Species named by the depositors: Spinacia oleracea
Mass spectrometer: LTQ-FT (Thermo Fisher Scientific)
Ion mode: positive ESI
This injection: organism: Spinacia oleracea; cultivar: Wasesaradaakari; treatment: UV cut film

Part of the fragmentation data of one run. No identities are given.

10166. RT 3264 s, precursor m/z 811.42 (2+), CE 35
308.18	40
665.76	172
666.38	134
667.01	55
680.08	999
680.93	178
722.28	92
722.99	200
727.67	49
728.52	34
736.26	705
736.93	813
737.84	46
788.08	192
789.00	47
792.68	44
793.36	75
794.08	66
994.33	85
995.36	48
1065.33	147
1066.39	81
1164.46	258
1165.44	178
1166.54	70
1221.45	133
1222.48	103
1223.45	33

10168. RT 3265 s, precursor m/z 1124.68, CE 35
768.43	14
863.45	26
864.46	34
898.59	12
899.46	16
948.49	15
949.55	34
966.49	12
967.52	13
994.57	49
995.51	83
1037.58	32
1038.61	59
1039.63	10
1062.57	16
1065.53	550
1066.55	999
1067.56	70
1095.69	20
1096.54	26
1105.54	113
1106.55	267
1107.54	22

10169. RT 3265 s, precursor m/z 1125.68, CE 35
864.47	28
865.55	23
882.41	10
899.52	16
900.57	15
950.64	20
995.59	44
996.55	86
1038.56	24
1039.56	65
1062.78	10
1063.71	21
1066.44	451
1067.50	999
1068.55	44
1096.65	15
1097.59	34
1106.55	94
1107.56	269
1108.63	15

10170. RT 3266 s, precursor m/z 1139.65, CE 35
879.30	17
914.45	24
1010.43	47
1053.55	43
1081.50	999
1082.56	91
1111.53	20
1121.48	380
1122.61	37

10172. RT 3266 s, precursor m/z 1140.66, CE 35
880.41	16
915.52	17
965.65	12
1010.65	28
1011.54	44
1054.52	51
1081.68	439
1082.55	999
1083.57	74
1094.27	12
1111.48	13
1112.45	40
1121.68	151
1122.51	433
1123.55	25

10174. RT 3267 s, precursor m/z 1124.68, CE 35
863.44	16
864.42	31
899.60	19
949.56	24
967.48	12
994.50	36
995.49	82
1037.49	16
1038.54	58
1062.54	17
1065.67	376
1066.56	999
1067.69	61
1095.95	17
1096.61	31
1105.52	59
1106.58	274
1107.53	17

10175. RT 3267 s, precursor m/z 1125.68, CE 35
768.47	19
863.45	12
864.50	39
865.50	30
882.56	13
899.58	17
900.47	18
949.69	16
950.57	17
967.59	11
968.60	12
994.58	11
995.58	79
996.59	79
1038.64	50
1039.59	72
1062.73	20
1063.64	21
1065.79	98
1066.63	854
1067.55	999
1068.58	40
1079.64	11
1096.60	31
1097.59	33
1106.58	205
1107.59	283
1108.65	13

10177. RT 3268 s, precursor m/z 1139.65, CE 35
879.41	19
914.47	14
1010.46	63
1053.48	55
1081.47	999
1082.51	101
1111.49	24
1121.51	401
1122.66	32

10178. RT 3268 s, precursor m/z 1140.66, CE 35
879.39	12
880.49	19
915.47	19
1010.47	31
1011.47	49
1038.58	13
1053.46	26
1054.52	51
1078.58	11
1081.53	541
1082.51	999
1083.53	42
1111.54	23
1112.56	24
1121.62	228
1122.55	375
1123.63	25

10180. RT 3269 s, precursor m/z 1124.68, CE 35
863.55	32
864.42	37
899.64	22
912.61	12
948.59	12
949.62	25
967.60	13
994.48	40
995.52	87
1037.76	24
1038.60	58
1062.60	23
1065.66	456
1066.54	999
1067.58	66
1095.57	12
1096.51	36
1105.68	94
1106.57	281
1107.56	16

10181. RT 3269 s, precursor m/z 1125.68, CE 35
864.48	30
865.55	28
883.49	10
899.53	15
900.62	19
949.67	13
950.64	19
968.61	10
995.57	47
996.55	76
1038.54	36
1039.57	63
1063.75	17
1066.51	583
1067.53	999
1068.54	49
1096.62	18
1097.65	35
1106.00	11
1106.66	111
1107.59	298
1108.63	13

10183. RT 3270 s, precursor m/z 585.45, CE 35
215.25	49
227.15	50
241.26	63
283.28	52
309.34	52
313.33	55
335.29	56
337.28	84
355.44	72
381.24	59
395.40	73
405.34	63
447.30	51
457.49	54
461.27	114
465.38	56
473.24	65
475.43	297
487.36	87
489.50	72
493.34	582
501.32	115
511.44	266
515.48	64
529.46	80
543.34	51
549.47	78
567.37	999

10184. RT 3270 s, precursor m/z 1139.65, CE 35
879.32	18
914.40	21
1010.43	66
1053.50	49
1081.54	999
1082.50	83
1093.60	12
1111.76	19
1121.53	395
1122.58	40

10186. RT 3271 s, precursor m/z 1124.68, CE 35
768.41	13
863.51	27
864.51	40
882.49	11
899.60	20
948.76	11
949.57	32
967.71	13
994.55	41
995.56	91
1022.74	10
1037.66	27
1038.56	62
1062.65	16
1065.77	481
1066.60	999
1067.59	64
1095.56	15
1096.50	39
1105.68	83
1106.62	277
1107.70	21

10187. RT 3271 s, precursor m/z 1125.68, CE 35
864.47	34
865.53	27
899.55	15
900.58	14
949.55	14
950.60	18
968.54	13
994.64	11
995.61	55
996.54	79
1038.77	36
1039.64	62
1063.62	21
1065.97	118
1066.75	553
1067.61	999
1068.61	43
1096.43	15
1097.57	39
1106.50	108
1107.54	313
1108.68	12

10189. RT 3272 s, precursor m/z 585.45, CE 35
173.24	45
213.26	44
215.18	44
227.17	45
241.26	54
307.21	50
313.21	69
323.31	44
335.35	53
341.33	65
369.35	47
381.22	56
395.37	90
409.28	58
423.34	48
447.27	51
457.46	50
461.34	63
473.34	49
475.40	244
487.23	97
493.37	515
501.26	78
511.44	215
515.31	66
529.41	82
549.41	80
567.38	999

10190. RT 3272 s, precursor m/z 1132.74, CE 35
909.95	876
912.21	424
974.20	988
1003.25	999

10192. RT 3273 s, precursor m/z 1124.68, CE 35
863.40	30
864.41	33
881.71	12
898.62	18
899.59	18
948.58	15
949.55	20
967.59	13
994.49	57
995.52	83
1037.58	33
1038.60	62
1061.69	11
1062.55	24
1065.53	625
1066.53	999
1067.51	50
1078.60	10
1095.59	23
1096.60	37
1105.56	126
1106.58	250
1107.62	11

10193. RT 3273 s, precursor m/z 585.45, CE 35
199.20	60
213.28	50
241.26	54
309.26	96
335.29	69
337.31	69
341.23	66
353.26	52
355.36	55
369.34	53
381.32	46
395.30	61
405.43	52
409.32	49
423.36	63
433.34	61
447.26	47
461.34	64
473.44	54
475.36	268
487.38	118
493.36	649
501.46	90
511.34	210
515.42	74
529.37	62
549.52	59
567.36	999

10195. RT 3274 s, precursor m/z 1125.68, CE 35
864.46	25
865.45	29
899.51	14
900.55	17
949.48	13
950.59	17
968.54	10
995.70	49
996.52	71
1038.63	22
1039.59	48
1063.72	19
1065.63	38
1066.59	351
1067.56	999
1068.54	45
1079.64	11
1097.62	37
1106.69	83
1107.58	258

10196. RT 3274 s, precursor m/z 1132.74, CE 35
793.53	522
1101.49	999

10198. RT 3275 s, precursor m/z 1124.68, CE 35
767.45	13
768.42	11
863.51	38
864.51	34
881.43	12
882.56	11
898.47	18
899.51	14
948.58	22
949.56	21
966.58	10
967.58	15
994.63	85
995.54	78
1022.56	10
1037.56	45
1038.58	63
1061.60	12
1062.66	24
1065.55	795
1066.56	999
1067.53	56
1078.55	11
1095.62	28
1096.57	37
1105.60	189
1106.60	270
1107.55	18

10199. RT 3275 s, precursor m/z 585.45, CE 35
213.28	54
215.19	55
241.28	48
255.26	52
309.34	70
335.15	52
337.37	61
341.35	50
351.26	53
353.27	45
395.31	56
405.30	51
409.33	84
419.31	76
423.42	53
447.41	59
461.37	75
473.48	53
475.39	292
487.34	90
493.47	609
501.38	75
511.36	218
515.37	96
529.35	71
549.49	72
557.33	51
567.39	999

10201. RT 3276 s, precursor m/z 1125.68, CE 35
768.53	10
863.68	15
864.52	28
865.47	26
882.39	10
883.46	10
898.72	10
899.55	23
900.63	18
949.70	13
950.63	15
994.80	16
995.63	76
996.55	79
1038.61	43
1039.59	66
1062.85	18
1063.66	20
1065.66	71
1066.57	730
1067.54	999
1068.50	51
1096.55	28
1097.66	34
1106.58	164
1107.54	285

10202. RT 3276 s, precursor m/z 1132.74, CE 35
484.30	343
905.72	506
1101.23	999

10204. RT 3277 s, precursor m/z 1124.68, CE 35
863.39	35
864.39	33
898.57	18
899.62	18
948.59	12
949.53	22
966.48	11
967.52	10
994.53	60
995.50	80
1037.53	28
1038.58	65
1061.56	14
1062.53	24
1065.52	700
1066.54	999
1067.59	55
1095.53	27
1096.51	38
1105.54	164
1106.54	276
1107.57	16

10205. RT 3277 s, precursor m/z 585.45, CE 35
213.27	50
215.13	56
241.32	48
299.28	51
309.26	81
327.40	58
335.32	80
337.22	71
355.43	67
381.35	63
395.32	65
409.38	59
423.29	48
447.37	47
461.27	75
463.45	61
473.48	68
475.36	270
487.40	121
489.45	58
493.45	582
497.30	53
501.41	80
511.36	260
515.43	90
529.40	91
549.40	72
567.40	999

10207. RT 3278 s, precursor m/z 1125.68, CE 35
768.57	11
863.59	14
864.52	37
865.48	27
882.47	12
899.56	27
900.64	14
948.65	10
949.63	19
950.75	20
967.40	10
994.50	16
995.55	82
996.55	75
1038.52	53
1039.62	69
1062.66	19
1063.67	22
1065.65	70
1066.62	895
1067.54	999
1068.55	39
1079.63	12
1096.57	34
1097.65	43
1106.58	217
1107.62	286

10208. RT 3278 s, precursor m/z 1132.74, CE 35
392.98	379
496.31	871
649.03	449
784.68	630
835.77	999

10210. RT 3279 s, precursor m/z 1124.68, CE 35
863.47	16
864.45	31
882.43	13
898.65	11
899.54	18
912.57	12
949.54	25
967.62	12
994.68	28
995.55	105
1037.70	20
1038.58	57
1039.56	12
1062.67	25
1065.67	298
1066.55	999
1067.61	59
1096.63	36
1106.01	97
1106.64	245
1107.59	19

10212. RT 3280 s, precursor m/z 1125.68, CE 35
864.47	19
865.52	33
900.55	15
949.55	10
950.66	21
968.63	11
995.70	42
996.56	84
1038.89	18
1039.61	59
1063.62	17
1065.78	28
1066.72	326
1067.58	999
1068.62	49
1079.59	12
1096.99	15
1097.74	35
1106.88	71
1107.61	270
1108.72	11

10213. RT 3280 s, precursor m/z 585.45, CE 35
201.23	49
213.21	67
255.26	48
285.33	48
309.30	86
313.25	47
323.27	63
335.24	73
337.33	89
389.40	52
395.31	65
405.47	59
411.42	54
457.37	46
461.31	93
469.48	45
473.38	88
475.35	255
487.32	83
489.36	55
493.43	598
497.42	54
501.38	73
511.40	258
515.33	64
529.36	56
549.41	80
567.34	999

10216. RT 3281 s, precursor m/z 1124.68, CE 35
863.52	23
864.43	37
881.44	12
882.55	11
898.54	14
899.51	18
948.50	14
949.62	26
994.48	55
995.56	88
1037.59	29
1038.53	79
1062.69	30
1065.70	638
1066.59	999
1067.57	88
1078.65	10
1095.50	14
1096.58	41
1105.56	107
1106.62	314
1107.63	23

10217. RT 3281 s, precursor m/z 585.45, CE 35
199.30	48
241.23	73
253.29	49
297.29	46
309.28	61
327.34	49
335.34	52
337.34	75
341.33	52
351.25	47
355.36	73
381.38	51
395.29	62
407.36	53
409.34	46
461.33	67
473.29	73
475.38	302
487.37	70
489.46	56
493.30	565
501.40	81
511.39	274
515.42	85
529.47	100
531.37	50
549.37	68
567.38	999

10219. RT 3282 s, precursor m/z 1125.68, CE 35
864.53	18
865.48	33
899.62	13
900.57	12
950.62	20
968.61	12
995.92	39
996.61	60
1038.36	11
1039.53	63
1063.67	19
1065.77	29
1066.70	286
1067.56	999
1068.56	53
1097.61	37
1106.65	34
1107.55	286
1108.60	10

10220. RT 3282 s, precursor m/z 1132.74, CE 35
444.42	971
776.24	999
1060.39	389

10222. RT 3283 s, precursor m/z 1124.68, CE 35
863.48	20
864.55	36
882.40	11
898.46	11
899.53	20
912.55	12
949.65	25
967.57	15
994.41	26
995.59	93
1037.71	20
1038.59	60
1062.59	24
1065.69	370
1066.57	999
1067.59	66
1078.60	10
1096.55	37
1105.66	75
1106.62	271
1107.54	16

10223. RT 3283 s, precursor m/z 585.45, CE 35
185.31	64
213.20	58
215.29	57
227.25	65
295.27	56
307.26	53
309.28	95
323.32	53
335.39	63
355.23	57
369.34	55
387.33	54
395.35	56
405.30	52
409.40	59
419.41	53
447.34	52
461.35	83
473.50	91
475.33	271
487.41	72
493.36	649
501.31	109
511.41	283
515.50	92
529.45	77
549.36	83
567.34	999

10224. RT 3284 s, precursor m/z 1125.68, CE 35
768.46	14
769.44	12
863.64	13
864.52	29
865.44	37
882.55	11
898.90	11
899.70	16
900.66	14
949.69	23
950.60	19
967.57	20
968.53	12
994.63	15
995.54	70
996.54	71
1038.57	47
1039.62	63
1062.80	12
1063.79	13
1066.53	929
1067.57	999
1068.58	40
1096.58	30
1097.68	30
1106.04	20
1106.65	191
1107.60	287

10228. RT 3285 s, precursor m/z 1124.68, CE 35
863.47	14
864.47	38
899.63	25
949.64	26
967.56	11
994.48	26
995.53	91
1022.57	11
1037.68	24
1038.56	58
1062.75	22
1065.66	286
1066.58	999
1067.53	81
1095.93	11
1096.73	32
1105.71	59
1106.60	271
1107.69	18

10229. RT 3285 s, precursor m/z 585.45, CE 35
199.28	61
231.20	61
241.14	52
295.30	49
299.29	51
309.22	77
323.24	44
337.38	60
341.34	55
355.33	61
363.30	44
365.34	46
381.36	60
395.35	71
409.43	47
433.24	46
447.33	67
461.48	75
475.42	219
487.40	93
489.41	61
493.38	575
501.34	73
511.39	250
515.41	64
529.40	93
549.45	59
567.36	999

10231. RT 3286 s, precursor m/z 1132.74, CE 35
354.12	999

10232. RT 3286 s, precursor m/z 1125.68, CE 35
864.48	24
865.56	33
882.37	11
883.40	10
899.56	13
900.57	13
950.57	32
995.51	35
996.54	83
1038.72	29
1039.67	57
1063.57	24
1065.45	24
1066.68	457
1067.56	999
1068.59	68
1079.65	12
1096.57	16
1097.66	40
1106.58	73
1107.57	318
1108.69	12

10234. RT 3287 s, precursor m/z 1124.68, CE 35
768.43	12
863.43	43
864.55	34
882.49	11
898.43	21
899.48	18
948.52	24
949.54	28
967.65	12
994.01	15
994.71	67
995.59	77
1037.65	39
1038.61	65
1061.68	12
1062.58	18
1065.51	724
1066.54	999
1067.61	60
1095.53	28
1096.55	39
1105.56	163
1106.56	278
1107.70	19

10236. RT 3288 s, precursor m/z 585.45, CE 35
199.25	62
241.24	50
253.16	50
297.29	54
299.22	50
309.37	62
321.22	51
335.37	54
337.26	67
355.27	57
369.39	60
377.28	53
381.23	73
383.37	58
395.41	70
409.25	70
433.27	53
437.33	64
461.36	101
475.36	338
487.45	90
493.44	626
501.34	54
511.46	244
515.34	103
529.42	60
549.49	75
567.41	999

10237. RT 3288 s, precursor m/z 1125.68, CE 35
768.44	11
769.59	11
857.76	10
864.53	27
865.52	32
883.51	11
899.51	19
900.56	16
949.58	11
950.61	21
994.83	11
995.72	49
996.70	77
1038.67	33
1039.56	62
1063.69	20
1065.75	52
1066.73	586
1067.62	999
1068.51	37
1079.48	12
1096.51	14
1097.59	43
1106.56	103
1107.59	290
1108.64	12

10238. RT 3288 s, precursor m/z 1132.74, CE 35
773.50	369
833.42	324
1075.81	999
1104.65	477

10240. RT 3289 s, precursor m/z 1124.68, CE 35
863.44	18
864.42	35
899.57	14
949.50	27
967.60	12
977.59	11
994.57	19
995.58	78
1022.72	12
1037.58	13
1038.67	57
1062.65	15
1065.64	262
1066.55	999
1067.65	82
1078.58	11
1096.65	40
1105.64	46
1106.63	269
1107.63	20

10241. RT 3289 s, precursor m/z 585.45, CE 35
215.20	68
227.25	56
241.36	52
295.35	61
309.28	69
311.35	58
313.22	50
323.30	57
333.21	58
335.25	60
337.27	61
341.32	69
355.33	57
395.27	74
405.38	51
409.44	54
461.30	64
473.31	71
475.40	234
487.41	82
489.36	49
493.45	555
501.48	84
511.43	215
515.49	79
529.42	57
549.49	54
567.37	999

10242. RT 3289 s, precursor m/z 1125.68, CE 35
768.44	12
863.42	18
864.55	40
865.44	25
882.44	12
883.46	12
899.52	18
900.48	14
949.58	18
950.52	19
994.49	12
995.57	75
996.63	79
1038.05	14
1038.69	53
1039.60	54
1062.63	17
1063.58	19
1065.89	115
1066.63	847
1067.56	999
1068.53	47
1079.61	11
1096.53	30
1097.59	37
1106.58	201
1107.57	271
1108.67	12

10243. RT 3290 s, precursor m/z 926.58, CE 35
307.22	25
309.18	45
315.65	28
335.26	57
337.08	24
351.42	32
369.34	26
377.45	24
397.32	23
425.50	28
461.59	23
464.16	33
465.34	41
473.53	25
475.37	114
493.59	155
527.68	25
549.66	24
555.42	28
567.33	149
585.40	999
615.43	71
697.58	30
745.88	29
838.60	27
855.59	111
893.94	28
907.64	66
